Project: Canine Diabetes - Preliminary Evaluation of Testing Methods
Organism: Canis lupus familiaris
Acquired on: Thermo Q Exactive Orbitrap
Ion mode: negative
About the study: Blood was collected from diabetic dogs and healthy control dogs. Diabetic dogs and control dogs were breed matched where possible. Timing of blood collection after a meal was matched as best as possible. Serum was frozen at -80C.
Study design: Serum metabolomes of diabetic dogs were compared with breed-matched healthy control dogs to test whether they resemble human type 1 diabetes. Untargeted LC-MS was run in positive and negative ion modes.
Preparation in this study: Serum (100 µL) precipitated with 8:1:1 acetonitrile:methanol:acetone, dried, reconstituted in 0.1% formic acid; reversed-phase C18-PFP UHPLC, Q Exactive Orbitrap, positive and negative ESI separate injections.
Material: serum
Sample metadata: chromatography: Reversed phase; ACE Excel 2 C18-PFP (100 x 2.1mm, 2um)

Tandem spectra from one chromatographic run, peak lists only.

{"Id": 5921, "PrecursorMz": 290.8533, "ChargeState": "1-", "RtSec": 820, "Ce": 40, "ions": [[83.9833, 14], [99.9258, 22], [100.9338, 80], [115.9206, 100]]}

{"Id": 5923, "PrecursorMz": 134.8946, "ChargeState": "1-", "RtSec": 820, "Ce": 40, "ions": [[99.9257, 8], [134.8946, 100]]}

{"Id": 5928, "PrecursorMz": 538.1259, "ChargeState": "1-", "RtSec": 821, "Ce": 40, "ions": [[51.6539, 16], [67.2681, 19], [87.1675, 19], [98.3508, 19], [99.2384, 17], [99.9258, 100], [115.5104, 19], [118.9241, 39], [164.2482, 19], [529.3577, 22]]}

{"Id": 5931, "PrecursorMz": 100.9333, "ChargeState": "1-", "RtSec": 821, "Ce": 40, "ions": [[73.0289, 1], [83.9306, 2], [100.9334, 100]]}

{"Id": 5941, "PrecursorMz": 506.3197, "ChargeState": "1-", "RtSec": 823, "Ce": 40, "ions": [[60.9493, 10], [76.1066, 11], [78.9586, 46], [116.0241, 10], [281.2502, 100], [349.0459, 12], [506.3247, 20]]}

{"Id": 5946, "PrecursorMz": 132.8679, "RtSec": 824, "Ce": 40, "ions": [[65.0139, 1], [132.8680, 100]]}

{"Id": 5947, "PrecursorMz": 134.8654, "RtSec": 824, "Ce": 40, "ions": [[99.9258, 10], [134.8657, 100]]}

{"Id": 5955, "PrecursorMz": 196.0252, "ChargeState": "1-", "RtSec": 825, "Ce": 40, "ions": [[92.9287, 13], [93.9014, 9], [94.9264, 12], [116.9470, 9], [135.0090, 55], [153.0196, 14], [181.0014, 100], [196.0250, 22]]}

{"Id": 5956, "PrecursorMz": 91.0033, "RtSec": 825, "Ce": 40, "ions": [[54.4540, 77], [65.0139, 97], [71.7169, 100]]}

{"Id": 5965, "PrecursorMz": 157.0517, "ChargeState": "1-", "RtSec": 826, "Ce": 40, "ions": [[85.9254, 18], [89.0242, 100], [143.1661, 19], [157.0517, 23]]}

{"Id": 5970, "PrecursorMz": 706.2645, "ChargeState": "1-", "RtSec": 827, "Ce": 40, "ions": [[116.9287, 100], [138.8907, 2], [184.9158, 2], [300.0782, 2]]}

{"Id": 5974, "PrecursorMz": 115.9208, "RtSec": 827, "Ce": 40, "ions": [[97.9311, 9], [99.9258, 100], [115.9208, 3]]}

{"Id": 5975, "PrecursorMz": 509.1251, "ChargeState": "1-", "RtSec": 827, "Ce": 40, "ions": [[61.9943, 24], [99.9258, 100], [128.9685, 22], [137.0792, 20], [141.1194, 22], [142.8245, 22], [177.9030, 37], [177.9393, 37], [302.1717, 26], [509.1239, 38]]}

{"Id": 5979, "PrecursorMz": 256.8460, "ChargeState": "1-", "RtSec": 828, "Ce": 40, "ions": [[99.9258, 12], [116.9287, 100]]}

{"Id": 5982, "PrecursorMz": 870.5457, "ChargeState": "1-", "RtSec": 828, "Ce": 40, "ions": [[87.8879, 16], [112.9859, 100], [209.8350, 16], [308.3253, 19], [529.2086, 16], [683.7751, 20], [830.9830, 21]]}

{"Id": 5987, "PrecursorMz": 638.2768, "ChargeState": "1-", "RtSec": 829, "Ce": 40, "ions": [[99.9258, 5], [116.9286, 100]]}

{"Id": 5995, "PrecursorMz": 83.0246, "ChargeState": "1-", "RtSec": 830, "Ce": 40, "ions": [[68.0009, 1], [83.0246, 100]]}

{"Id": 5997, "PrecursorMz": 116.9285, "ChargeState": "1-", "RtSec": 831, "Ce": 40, "ions": [[99.9258, 34], [100.9261, 1], [116.9286, 100]]}

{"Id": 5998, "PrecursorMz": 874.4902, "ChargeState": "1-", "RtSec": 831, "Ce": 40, "ions": [[92.0815, 4], [99.9255, 5], [116.9286, 100], [137.9908, 2], [638.8235, 2], [693.9304, 3], [756.4608, 3]]}

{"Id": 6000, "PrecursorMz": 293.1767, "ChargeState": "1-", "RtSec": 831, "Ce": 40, "ions": [[96.9600, 100], [122.8892, 22], [136.0898, 38], [159.1863, 21], [193.1596, 43], [220.1456, 22], [221.1552, 35], [293.1784, 44]]}

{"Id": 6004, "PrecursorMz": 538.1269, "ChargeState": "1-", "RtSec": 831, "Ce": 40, "ions": [[99.9258, 100], [128.9962, 19], [137.1568, 20], [320.8971, 22], [405.7690, 21], [513.9030, 25]]}

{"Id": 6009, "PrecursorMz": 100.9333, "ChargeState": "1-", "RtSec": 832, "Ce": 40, "ions": [[83.9303, 1], [100.9334, 100]]}

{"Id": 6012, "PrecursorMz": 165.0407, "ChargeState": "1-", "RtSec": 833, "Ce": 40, "ions": [[74.9903, 11], [78.9588, 2], [91.0218, 6], [93.0012, 10], [116.9285, 3], [136.9324, 3], [149.0097, 100], [165.0404, 15]]}

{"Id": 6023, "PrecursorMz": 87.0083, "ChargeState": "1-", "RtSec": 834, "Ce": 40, "ions": [[50.1651, 9], [51.6082, 11], [54.9272, 10], [63.5243, 9], [76.9484, 9], [87.0082, 100]]}

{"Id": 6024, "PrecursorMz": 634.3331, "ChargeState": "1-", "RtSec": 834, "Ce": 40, "ions": [[51.3394, 14], [55.6208, 14], [65.6072, 17], [76.2923, 14], [112.9857, 100], [213.3826, 13], [291.6215, 16], [555.7129, 16]]}

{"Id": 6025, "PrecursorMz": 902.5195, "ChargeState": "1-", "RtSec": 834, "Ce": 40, "ions": [[66.0435, 3], [81.9284, 3], [98.9984, 3], [99.9258, 5], [116.9286, 100], [490.8006, 3], [842.7860, 4]]}

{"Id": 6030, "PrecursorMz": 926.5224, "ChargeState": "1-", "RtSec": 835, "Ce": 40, "ions": [[71.0053, 4], [99.9259, 8], [116.9285, 100], [275.9226, 5], [736.9746, 5], [789.7542, 5]]}

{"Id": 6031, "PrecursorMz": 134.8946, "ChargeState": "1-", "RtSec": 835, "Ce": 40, "ions": [[99.9257, 7], [134.8946, 100]]}

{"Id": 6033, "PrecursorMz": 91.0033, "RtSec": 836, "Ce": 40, "ions": [[91.0300, 100]]}

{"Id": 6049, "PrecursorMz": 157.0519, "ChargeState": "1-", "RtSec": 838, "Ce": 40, "ions": [[57.9749, 91], [89.0241, 100], [116.9279, 77], [157.0517, 86]]}

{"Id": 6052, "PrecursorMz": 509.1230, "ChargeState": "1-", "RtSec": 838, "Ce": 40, "ions": [[99.9258, 100], [115.9216, 25], [177.9040, 39], [281.2478, 35], [509.1227, 89]]}

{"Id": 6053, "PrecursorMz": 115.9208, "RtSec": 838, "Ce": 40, "ions": [[97.9311, 10], [99.9258, 100]]}

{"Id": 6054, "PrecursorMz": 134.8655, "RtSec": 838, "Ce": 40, "ions": [[99.9257, 24], [134.8657, 100]]}

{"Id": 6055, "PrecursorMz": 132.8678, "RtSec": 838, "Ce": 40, "ions": [[65.0139, 1], [70.0935, 1], [97.9311, 1], [103.8518, 1], [132.8679, 100]]}

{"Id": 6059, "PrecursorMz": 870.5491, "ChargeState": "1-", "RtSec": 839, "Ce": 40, "ions": [[112.9860, 100], [268.0137, 13], [300.8390, 13], [311.1006, 15], [395.2493, 15], [637.5551, 15]]}

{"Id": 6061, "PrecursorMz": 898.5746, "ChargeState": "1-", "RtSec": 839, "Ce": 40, "ions": [[69.9536, 12], [101.0512, 11], [112.9856, 61], [116.9287, 100], [217.0414, 11], [339.9849, 11], [468.8710, 12], [475.0303, 11], [649.7589, 12], [740.2521, 13], [813.7521, 14]]}

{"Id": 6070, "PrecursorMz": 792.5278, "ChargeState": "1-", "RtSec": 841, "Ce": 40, "ions": [[58.0348, 19], [127.1392, 19], [179.0475, 24], [255.2326, 27], [279.2340, 100], [330.8620, 26], [512.0072, 26], [517.4896, 24], [606.4338, 28], [715.5130, 25], [742.5313, 27]]}

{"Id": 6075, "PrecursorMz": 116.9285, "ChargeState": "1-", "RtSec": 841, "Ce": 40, "ions": [[99.9258, 35], [100.9257, 1], [116.9286, 100]]}

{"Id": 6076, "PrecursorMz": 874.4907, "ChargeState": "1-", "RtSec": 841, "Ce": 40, "ions": [[99.9259, 4], [116.9287, 100]]}

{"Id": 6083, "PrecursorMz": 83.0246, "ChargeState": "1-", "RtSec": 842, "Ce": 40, "ions": [[63.0099, 1], [83.0246, 100]]}

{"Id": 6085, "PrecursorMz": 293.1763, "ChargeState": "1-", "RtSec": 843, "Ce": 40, "ions": [[55.9706, 12], [96.9599, 100], [136.0897, 26], [193.1599, 51], [199.8531, 14], [221.1550, 24], [293.1806, 73]]}

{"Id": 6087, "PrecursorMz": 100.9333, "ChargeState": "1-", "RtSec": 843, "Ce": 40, "ions": [[83.9303, 1], [92.0882, 1], [100.9334, 100]]}

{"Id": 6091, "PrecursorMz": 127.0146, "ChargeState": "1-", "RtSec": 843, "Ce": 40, "ions": [[82.9457, 86], [85.0402, 100], [92.0385, 88], [99.1129, 81]]}

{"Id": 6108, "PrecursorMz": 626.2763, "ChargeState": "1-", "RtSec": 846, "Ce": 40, "ions": [[99.9258, 6], [116.9285, 100]]}

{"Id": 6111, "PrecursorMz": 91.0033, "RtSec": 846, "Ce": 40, "ions": [[51.4111, 86], [57.1235, 71], [67.8179, 95], [69.3814, 100]]}

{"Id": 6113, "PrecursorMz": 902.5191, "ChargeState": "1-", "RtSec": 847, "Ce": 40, "ions": [[63.0767, 2], [77.0461, 2], [92.0878, 9], [99.9259, 3], [105.1249, 2], [116.9286, 100], [572.2800, 2]]}

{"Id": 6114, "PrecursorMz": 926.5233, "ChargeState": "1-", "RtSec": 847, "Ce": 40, "ions": [[92.0596, 2], [99.9258, 4], [116.9286, 100], [161.9000, 3], [164.1364, 3], [681.8539, 3], [833.5259, 3]]}

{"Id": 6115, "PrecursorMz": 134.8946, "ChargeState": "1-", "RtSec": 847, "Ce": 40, "ions": [[99.9257, 8], [134.8946, 100]]}

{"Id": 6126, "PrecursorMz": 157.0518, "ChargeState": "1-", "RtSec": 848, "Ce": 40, "ions": [[74.0690, 38], [89.0143, 55], [89.0242, 100], [114.9344, 60], [116.9286, 54], [130.0407, 82], [157.0519, 45]]}

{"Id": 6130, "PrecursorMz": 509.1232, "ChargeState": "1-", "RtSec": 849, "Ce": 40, "ions": [[84.8857, 17], [99.9258, 100], [175.8876, 16], [177.9039, 30], [177.9402, 19], [180.8558, 16], [237.9080, 18], [509.1245, 71]]}

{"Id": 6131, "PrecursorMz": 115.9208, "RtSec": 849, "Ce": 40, "ions": [[97.9311, 9], [99.9257, 100]]}

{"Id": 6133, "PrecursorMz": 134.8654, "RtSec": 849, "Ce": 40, "ions": [[99.9257, 26], [134.8657, 100]]}

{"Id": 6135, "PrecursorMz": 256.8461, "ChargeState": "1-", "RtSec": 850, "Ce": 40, "ions": [[99.9258, 7], [116.9285, 100]]}

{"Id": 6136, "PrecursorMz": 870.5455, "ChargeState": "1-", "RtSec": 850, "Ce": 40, "ions": [[112.9856, 100], [163.8295, 11], [252.7412, 11], [323.3367, 12]]}

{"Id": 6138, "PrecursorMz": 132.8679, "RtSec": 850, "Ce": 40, "ions": [[65.0139, 1], [91.0303, 1], [96.9703, 1], [102.9532, 1], [132.8680, 100]]}

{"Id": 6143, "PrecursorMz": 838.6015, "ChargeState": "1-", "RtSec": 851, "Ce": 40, "ions": [[233.8233, 49], [287.3508, 51], [291.7695, 49], [303.2314, 81], [482.8544, 53], [678.5508, 52], [687.6965, 59], [778.5731, 100]]}

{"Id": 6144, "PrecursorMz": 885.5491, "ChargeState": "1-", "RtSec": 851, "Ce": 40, "ions": [[78.9582, 67], [80.9584, 54], [283.2651, 93], [587.1746, 66], [660.9557, 70], [818.5980, 70], [885.5382, 100]]}

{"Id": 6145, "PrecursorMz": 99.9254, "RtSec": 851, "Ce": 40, "ions": [[71.0128, 1], [83.9303, 1], [97.9312, 6], [99.9258, 100]]}

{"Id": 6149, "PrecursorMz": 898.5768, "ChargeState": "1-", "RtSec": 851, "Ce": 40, "ions": [[66.9081, 9], [73.8798, 9], [87.9504, 8], [112.9855, 33], [116.9286, 100], [235.2780, 9], [236.8604, 8], [301.7158, 9], [790.2334, 10]]}

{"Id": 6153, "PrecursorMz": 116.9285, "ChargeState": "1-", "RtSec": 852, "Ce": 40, "ions": [[99.9257, 34], [100.9261, 1], [116.9285, 100]]}
